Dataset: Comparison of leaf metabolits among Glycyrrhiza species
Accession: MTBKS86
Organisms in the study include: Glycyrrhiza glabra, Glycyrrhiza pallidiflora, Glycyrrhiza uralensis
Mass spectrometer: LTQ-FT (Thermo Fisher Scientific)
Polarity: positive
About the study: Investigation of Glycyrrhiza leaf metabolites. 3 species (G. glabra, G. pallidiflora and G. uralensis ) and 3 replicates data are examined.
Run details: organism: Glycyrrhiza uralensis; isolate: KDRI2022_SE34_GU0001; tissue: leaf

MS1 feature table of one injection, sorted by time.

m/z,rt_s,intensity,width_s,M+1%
946.488,2129,9.5e4,7,-
952.448,2129,5.5e4,7,-
448.226,2129,3.6e4,9,-
755.245,2129,3.6e4,7,-
739.280,2129,3.4e4,7,-
285.164,2129,2.1e4,7,-
474.234,2129,1.9e4,15,-
562.214,2131,7.8e4,7,-
487.224,2131,7.2e4,7,-
567.169,2131,6.4e4,7,-
482.253,2131,5.9e4,7,-
465.241,2131,5.0e4,7,-
504.158,2131,1.9e4,7,-
447.209,2131,1.7e4,7,-
249.206,2131,1.7e4,63,-
270.097,2131,1.6e4,10,-
527.117,2133,6.2e4,10,-
527.257,2133,5.3e4,7,23
795.147,2133,4.7e4,8,-
505.265,2133,4.3e4,7,-
524.109,2133,3.8e4,7,-
275.053,2133,2.0e4,10,-
1047.211,2133,1.8e4,7,-
445.113,2135,8.6e4,7,-
571.107,2135,6.8e4,6,-
441.247,2135,4.1e4,10,-
543.082,2135,3.9e4,10,-
479.119,2135,3.0e4,6,-
952.478,2135,2.8e4,29,48
419.192,2135,2.7e4,12,-
419.264,2135,2.4e4,8,-
561.216,2136,6.8e4,8,-
679.299,2136,6.4e4,6,46
309.998,2136,4.9e4,23,-
634.244,2136,4.6e4,8,-
376.028,2136,4.1e4,114,-
552.172,2136,3.8e4,6,-
439.231,2136,2.6e4,7,-
498.286,2136,2.0e4,7,-
556.261,2138,6.7e4,9,-
996.411,2138,6.6e4,12,47
530.261,2138,4.0e4,7,-
776.408,2138,3.9e4,9,-
535.216,2138,2.9e4,7,-
640.318,2138,2.9e4,5,-
459.223,2138,2.3e4,11,-
481.205,2138,2.2e4,7,-
645.274,2139,4.5e4,7,-
379.039,2139,4.5e4,41,14
1001.461,2139,3.9e4,7,70
1001.365,2139,3.5e4,10,51
605.281,2139,2.4e4,5,-
535.089,2139,1.8e4,7,-
476.250,2139,1.7e4,6,-
451.254,2140,3.4e4,5,-
469.354,2140,2.6e4,17,-
493.135,2140,2.5e4,10,-
610.212,2140,2.4e4,7,-
609.271,2140,1.6e4,11,-
441.160,2142,2.7e4,9,-
436.205,2142,1.9e4,8,-
378.031,2143,2.2e4,26,-
533.130,2144,7.7e4,8,25
419.098,2144,5.9e4,8,22
478.229,2144,3.3e4,10,-
708.208,2144,2.0e4,7,-
560.234,2144,1.6e4,8,-
833.250,2146,6.1e4,8,45
828.247,2146,2.5e4,8,46
833.203,2146,1.5e4,7,-
747.249,2147,9.3e4,8,30
725.267,2147,5.7e4,7,34
811.223,2147,3.4e4,8,-
547.145,2147,2.8e4,7,-
742.256,2147,2.6e4,7,-
811.252,2147,2.5e4,8,-
828.277,2147,2.2e4,7,-
747.211,2147,1.5e4,7,-
631.276,2149,6.3e4,8,36
815.312,2149,5.1e4,7,47
387.108,2149,4.0e4,7,-
793.330,2149,2.0e4,7,69
810.311,2149,1.9e4,8,-
810.340,2149,1.8e4,7,-
575.213,2149,1.6e4,6,-
487.216,2150,7.3e4,7,-
308.002,2150,5.0e4,10,-
790.424,2150,4.4e4,16,46
309.998,2150,4.2e4,22,-
457.207,2150,3.8e4,5,-
431.121,2150,3.4e4,7,26
1039.411,2150,3.2e4,7,-
271.188,2150,2.6e4,16,-
479.190,2150,2.1e4,7,-
679.188,2151,2.7e4,7,-
520.276,2151,2.0e4,18,-
593.115,2151,1.6e4,7,-
1141.542,2153,1.8e4,5,-
870.305,2153,1.5e4,5,-
1144.410,2154,5.2e4,7,37
877.315,2154,2.4e4,10,-
571.107,2154,2.2e4,7,-
779.406,2154,1.6e4,14,-
603.300,2154,1.5e4,12,-
642.261,2155,8.0e4,7,-
647.217,2155,5.7e4,8,-
774.429,2155,3.7e4,14,48
912.352,2155,2.9e4,12,56
1127.385,2155,1.8e4,5,-
792.439,2155,1.7e4,14,-
729.311,2157,5.2e4,7,57
513.101,2157,2.5e4,8,-
497.115,2157,2.0e4,7,-
461.145,2157,1.7e4,6,-
707.329,2157,1.6e4,7,-
545.275,2158,3.8e4,7,-
757.424,2158,3.6e4,14,-
724.320,2158,2.1e4,6,-
811.921,2158,2.0e4,14,-
383.222,2158,1.7e4,6,-
634.217,2158,1.6e4,7,-
1063.366,2160,4.3e4,7,-
867.221,2160,2.2e4,8,-
413.179,2161,5.1e4,7,-
408.223,2161,4.7e4,8,-
1041.385,2161,3.7e4,7,-
718.302,2162,6.5e4,10,55
1235.536,2162,4.0e4,6,41
716.286,2162,2.7e4,10,-
772.434,2162,2.6e4,10,-
433.113,2162,2.5e4,11,-
777.389,2162,2.3e4,10,-
755.408,2164,3.3e4,8,-
611.304,2164,1.6e4,17,-
901.312,2165,5.4e4,7,53
236.184,2165,3.6e4,11,-
830.346,2165,2.9e4,7,-
606.349,2165,2.1e4,4,-
896.303,2165,1.7e4,8,-
679.188,2167,7.6e4,7,35
525.231,2167,7.1e4,8,-
520.276,2167,5.7e4,10,-
308.002,2167,5.6e4,8,-
811.223,2167,5.4e4,7,36
811.251,2167,4.6e4,7,31
828.248,2167,4.5e4,7,53
833.202,2167,3.8e4,7,48
828.276,2167,3.7e4,7,47
833.232,2167,3.1e4,8,-
229.141,2167,2.0e4,8,-
835.302,2167,2.0e4,7,-
503.249,2167,1.6e4,8,-
380.032,2168,8.6e4,8,-
309.998,2168,4.9e4,10,-
609.294,2168,2.9e4,83,44
1205.561,2168,2.7e4,6,-
494.239,2168,2.4e4,6,-
833.273,2168,2.1e4,6,-
972.410,2169,4.8e4,7,66
631.276,2169,4.5e4,12,-
977.366,2169,3.7e4,7,-
504.208,2169,1.8e4,8,-
666.240,2171,7.0e4,6,-
671.196,2171,4.9e4,7,-
452.192,2171,3.4e4,7,-
303.050,2171,2.9e4,10,-
530.260,2171,2.5e4,14,-
810.401,2171,2.5e4,19,-
726.392,2171,2.2e4,22,-
307.994,2171,1.8e4,8,-
535.216,2172,3.7e4,10,-
713.337,2172,1.6e4,5,-
1063.366,2174,8.0e4,8,60
540.168,2174,4.2e4,6,-
973.503,2174,2.8e4,9,-
466.265,2174,2.5e4,15,-
879.279,2174,2.5e4,8,-
823.268,2174,2.0e4,10,-
721.220,2174,1.6e4,9,-
527.256,2175,4.6e4,8,-
527.228,2175,4.1e4,8,27
522.301,2175,3.5e4,8,-
487.238,2175,2.9e4,8,-
487.262,2175,2.3e4,8,-
471.220,2175,2.1e4,11,-
527.235,2175,1.6e4,19,-
647.187,2177,1.7e4,8,-
359.750,2177,1.7e4,13,-
854.390,2179,5.2e4,7,-
704.326,2179,4.9e4,6,101
859.345,2179,3.6e4,7,-
442.265,2179,3.5e4,6,-
801.349,2179,2.7e4,6,-
715.352,2179,2.7e4,9,-
755.407,2179,2.6e4,11,-
642.233,2179,2.5e4,7,40
710.397,2179,1.9e4,13,-
380.032,2180,9.7e4,11,-
801.392,2180,9.7e4,7,39
639.338,2180,5.9e4,7,-
854.405,2180,4.1e4,7,-
379.039,2180,3.9e4,60,-
378.025,2180,3.6e4,70,-
939.385,2180,3.6e4,7,-
854.422,2180,3.5e4,6,-
700.291,2180,2.3e4,13,-
801.376,2180,1.9e4,7,-
819.358,2180,1.6e4,9,-
790.424,2182,6.9e4,40,34
886.467,2182,4.6e4,8,-
477.285,2182,2.7e4,7,-
859.377,2182,2.0e4,9,-
380.022,2182,1.9e4,232,-
1059.357,2182,1.8e4,8,-
215.086,2182,1.7e4,9,-
847.217,2183,9.2e4,7,51
842.293,2183,8.0e4,7,60
395.134,2183,6.5e4,8,-
661.199,2183,6.3e4,5,-
847.249,2183,5.8e4,5,53
638.187,2183,5.4e4,7,-
891.422,2183,4.5e4,9,54
538.141,2183,3.3e4,4,-
515.125,2183,3.3e4,10,-
808.435,2183,2.9e4,13,-
267.076,2183,2.2e4,11,-
421.142,2183,2.2e4,5,-
1016.987,2183,2.0e4,7,-
215.087,2183,1.6e4,5,-
1021.420,2184,5.7e4,9,60
1127.385,2184,4.7e4,7,51
1149.366,2184,3.5e4,7,62
519.187,2184,2.5e4,7,-
716.286,2184,1.8e4,18,-
215.082,2184,1.6e4,5,-
1101.699,2186,3.1e4,98,-
380.033,2187,7.9e4,5,-
377.042,2187,4.8e4,48,-
747.327,2187,4.3e4,9,64
740.337,2187,3.7e4,8,93
573.264,2187,2.0e4,8,-
611.304,2187,1.7e4,13,-
843.456,2188,1.7e4,22,-
896.357,2190,2.2e4,5,-
398.185,2191,3.8e4,8,25
487.254,2192,5.5e4,9,-
789.223,2192,3.4e4,5,-
397.147,2192,3.1e4,11,-
579.246,2192,2.7e4,8,-
506.268,2192,1.6e4,9,-
807.346,2194,6.1e4,8,42
784.268,2194,5.0e4,7,-
392.192,2194,4.4e4,12,-
621.182,2194,3.8e4,7,-
718.302,2194,2.1e4,8,-
571.312,2194,1.7e4,8,-
539.594,2194,1.7e4,10,-
853.221,2194,1.6e4,5,-
807.304,2194,1.6e4,9,-
561.125,2195,5.3e4,7,-
469.354,2195,2.8e4,51,-
568.203,2195,2.6e4,5,-
271.188,2195,2.2e4,55,-
742.387,2195,2.2e4,20,-
824.373,2195,1.8e4,7,-
783.840,2195,1.8e4,11,-
829.327,2195,1.7e4,11,-
548.141,2196,2.8e4,7,-
971.487,2196,2.7e4,7,-
346.574,2196,2.6e4,6,-
790.328,2196,1.7e4,7,96
265.549,2196,1.6e4,7,-
1139.390,2198,6.5e4,8,55
1083.205,2198,5.7e4,6,-
309.998,2198,5.0e4,35,-
283.060,2198,4.1e4,7,-
897.414,2198,3.7e4,8,74
553.107,2198,3.1e4,7,-
265.558,2198,2.9e4,7,-
265.552,2198,2.2e4,6,-
265.560,2198,2.1e4,7,-
724.376,2198,1.8e4,14,-
377.042,2199,4.0e4,12,-
378.025,2199,3.2e4,7,-
912.353,2199,1.8e4,8,74
729.332,2199,1.6e4,16,-
747.342,2200,2.4e4,20,-
892.326,2200,2.0e4,6,-
700.291,2202,2.7e4,6,-
311.995,2202,2.4e4,20,-
803.370,2202,2.1e4,8,-
798.414,2202,1.8e4,6,-
810.874,2202,1.8e4,72,-
811.921,2203,1.8e4,22,-
450.234,2203,1.6e4,6,-
870.384,2205,8.6e4,7,37
308.001,2205,5.7e4,17,-
446.181,2205,4.1e4,6,-
378.025,2205,3.7e4,29,-
870.462,2205,2.5e4,6,-
547.156,2205,2.3e4,6,-
875.417,2205,2.2e4,10,-
673.344,2205,2.1e4,9,-
817.388,2207,8.3e4,9,58
875.339,2207,7.7e4,7,37
875.373,2207,7.2e4,7,31
987.483,2207,7.0e4,9,56
702.273,2207,5.0e4,7,-
655.334,2207,4.5e4,6,-
799.376,2207,3.3e4,6,-
871.420,2207,2.6e4,6,-
835.349,2207,2.3e4,6,-
817.342,2207,2.3e4,5,-
359.748,2207,1.8e4,31,-
307.994,2207,1.6e4,18,-
790.381,2207,1.5e4,24,-
1218.436,2208,7.3e4,5,-
853.242,2208,4.5e4,7,-
902.462,2208,4.5e4,18,49
539.532,2208,2.5e4,6,-
1071.212,2208,2.3e4,7,-
539.646,2208,1.8e4,25,-
1050.291,2209,9.7e4,7,51
534.161,2209,7.5e4,8,24
536.108,2209,6.2e4,8,63
258.561,2209,5.5e4,9,52
907.417,2209,4.9e4,17,31
794.173,2209,4.5e4,7,74
269.076,2209,3.6e4,8,-
892.167,2209,3.5e4,8,-
894.164,2209,3.4e4,11,-
376.034,2209,3.3e4,11,-
258.565,2209,3.0e4,9,-
516.613,2209,2.5e4,7,-
612.209,2209,2.2e4,13,-
516.626,2209,2.0e4,7,-
259.067,2209,1.8e4,8,-
539.548,2209,1.6e4,11,-
258.559,2211,6.0e4,11,-
1055.170,2211,4.0e4,8,-
516.634,2211,2.9e4,7,-
258.572,2211,2.3e4,9,-
258.570,2212,5.2e4,9,36
928.282,2212,2.1e4,7,-
1125.326,2212,1.5e4,8,-
339.584,2213,2.2e4,11,-
1068.985,2213,1.8e4,12,-
311.995,2216,1.7e4,17,-
377.042,2217,4.2e4,18,-
959.485,2217,4.1e4,10,-
731.348,2217,3.9e4,7,-
538.193,2217,3.5e4,8,-
521.166,2217,3.5e4,8,-
543.148,2217,1.9e4,7,-
919.491,2217,1.8e4,8,-
702.273,2219,7.2e4,8,33
577.120,2219,4.5e4,7,-
954.529,2219,3.0e4,10,-
726.392,2219,2.8e4,12,-
703.297,2219,2.4e4,7,-
519.150,2219,1.9e4,11,-
716.286,2219,1.8e4,8,-
249.206,2219,1.5e4,10,-
478.265,2220,5.1e4,7,-
461.239,2220,4.9e4,8,-
605.187,2220,2.2e4,8,-
676.218,2224,6.9e4,7,32
552.266,2224,2.1e4,7,-
271.188,2224,1.8e4,7,-
309.998,2226,4.1e4,7,-
609.294,2226,3.3e4,93,-
810.902,2226,2.6e4,16,-
1119.729,2226,2.3e4,54,-
477.213,2227,1.6e4,8,-
718.302,2228,3.9e4,10,36
236.184,2228,3.5e4,24,-
918.457,2228,3.2e4,10,40
987.483,2228,2.9e4,8,69
923.413,2228,2.4e4,10,-
609.271,2228,1.8e4,31,-
934.336,2230,4.3e4,12,34
486.197,2230,2.8e4,8,-
611.288,2230,2.1e4,38,-
747.343,2230,1.7e4,15,-
249.206,2230,1.6e4,12,-
939.292,2231,3.0e4,9,55
731.348,2231,3.0e4,9,-
728.314,2231,2.7e4,9,36
851.393,2233,7.0e4,8,39
886.376,2233,5.4e4,8,42
891.331,2233,5.2e4,8,37
886.410,2233,4.7e4,8,40
454.178,2233,4.7e4,8,40
891.368,2233,3.7e4,8,49
697.342,2233,3.2e4,23,52
671.329,2233,2.9e4,8,-
733.270,2233,2.1e4,8,-
715.353,2233,2.1e4,34,-
814.409,2233,1.9e4,10,30
381.036,2233,1.8e4,23,-
